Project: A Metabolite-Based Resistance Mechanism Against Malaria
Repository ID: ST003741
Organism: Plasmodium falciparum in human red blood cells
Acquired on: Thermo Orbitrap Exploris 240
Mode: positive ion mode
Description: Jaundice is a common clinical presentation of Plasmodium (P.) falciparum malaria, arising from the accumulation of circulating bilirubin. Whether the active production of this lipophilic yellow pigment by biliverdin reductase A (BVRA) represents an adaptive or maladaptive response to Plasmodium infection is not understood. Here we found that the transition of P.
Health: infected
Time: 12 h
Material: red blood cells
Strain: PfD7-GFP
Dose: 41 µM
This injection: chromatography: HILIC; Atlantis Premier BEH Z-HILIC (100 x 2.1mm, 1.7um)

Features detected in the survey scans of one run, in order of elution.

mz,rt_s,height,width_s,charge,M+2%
210.110,1039,9.1e4,30,-,-
857.168,1040,3.1e5,39,-,-
839.665,1040,1.9e5,15,2,-
892.822,1040,1.7e5,6,-,-
838.609,1040,1.5e5,14,-,-
798.632,1040,1.2e5,16,-,-
837.997,1040,1.2e5,11,-,-
896.579,1040,1.2e5,8,-,-
892.471,1040,1.1e5,6,-,-
850.111,1040,1.1e5,9,-,-
848.217,1040,8.3e4,5,-,-
888.172,1041,2.1e5,3,-,-
794.683,1041,1.9e5,24,-,-
889.645,1041,1.7e5,23,-,-
885.689,1041,1.5e5,13,-,-
723.382,1041,1.3e5,9,-,-
893.702,1041,1.3e5,10,-,-
838.664,1041,1.1e5,10,-,-
352.245,1041,7.1e4,8,-,-
115.086,1041,6.2e4,44,-,-
842.165,1042,2.6e5,15,-,-
758.300,1042,1.2e5,5,-,-
836.331,1042,1.0e5,10,-,-
839.442,1042,1.0e5,8,-,-
759.998,1042,1.0e5,9,-,-
845.964,1042,9.5e4,8,-,-
756.600,1042,8.7e4,8,-,-
843.275,1043,2.4e5,18,-,-
893.586,1043,1.9e5,18,-,-
805.529,1043,1.6e5,6,-,-
896.644,1043,1.3e5,16,-,-
895.642,1043,1.0e5,7,-,-
896.289,1043,9.0e4,9,-,-
843.500,1044,4.4e5,6,-,-
190.979,1044,2.2e5,51,-,-
894.525,1044,1.9e5,6,-,-
896.703,1044,1.2e5,9,-,-
799.786,1044,1.0e5,8,-,-
845.884,1044,9.0e4,7,-,-
759.151,1044,6.8e4,6,-,-
796.264,1045,2.3e5,6,-,-
844.056,1045,1.7e5,9,-,-
896.760,1045,1.4e5,6,-,-
794.736,1045,1.3e5,6,-,-
795.367,1045,1.2e5,10,-,-
796.632,1045,9.8e4,4,-,-
896.347,1045,9.3e4,6,-,-
838.275,1046,1.1e5,6,-,-
69.045,1046,8.0e4,43,-,-
798.999,1047,6.6e4,9,-,-
723.335,1047,6.3e4,8,-,-
889.527,1048,6.8e4,6,-,-
885.350,1048,6.8e4,9,-,-
156.149,1049,8.6e4,24,-,-
144.138,1049,6.4e4,23,-,-
113.107,1049,4.9e5,31,-,-
182.165,1049,1.2e5,36,-,-
90.091,1049,1.1e5,90,-,-
194.117,1050,2.8e5,94,-,-
114.091,1051,1.4e5,88,-,-
157.133,1051,1.2e5,89,-,-
116.107,1051,1.2e5,28,-,-
846.830,1051,5.6e4,6,-,-
117.138,1052,6.5e4,23,-,-
75.093,1053,6.2e4,25,-,-
102.128,1055,3.1e5,20,-,-
184.181,1055,2.2e5,23,-,-
115.123,1057,5.5e5,16,-,-
167.154,1058,1.5e5,35,1,-
143.154,1058,1.1e5,26,1,-
123.055,1060,2.4e5,6,-,-
159.149,1060,6.4e4,27,-,-
102.128,1061,2.7e5,22,-,-
194.117,1062,2.8e5,5,-,-
114.066,1063,2.3e5,6,-,-
184.181,1066,1.5e5,66,-,-
194.117,1070,2.7e5,8,-,-
194.117,1073,2.5e5,5,-,-
194.117,1077,2.2e5,18,-,-
113.107,1080,3.4e5,10,-,-
113.107,1085,3.5e5,5,-,-
111.092,1087,5.6e5,19,-,-
115.123,1090,2.9e5,32,-,-
102.128,1091,2.4e5,12,-,-
113.107,1096,3.3e5,9,-,-
194.117,1138,1.4e5,16,-,-
194.117,1146,1.6e5,8,-,-
239.149,1150,4.2e5,100,-,-
76.039,1163,2.8e5,389,-,-
239.149,1175,4.0e5,5,-,-
194.117,1183,1.6e5,16,-,-
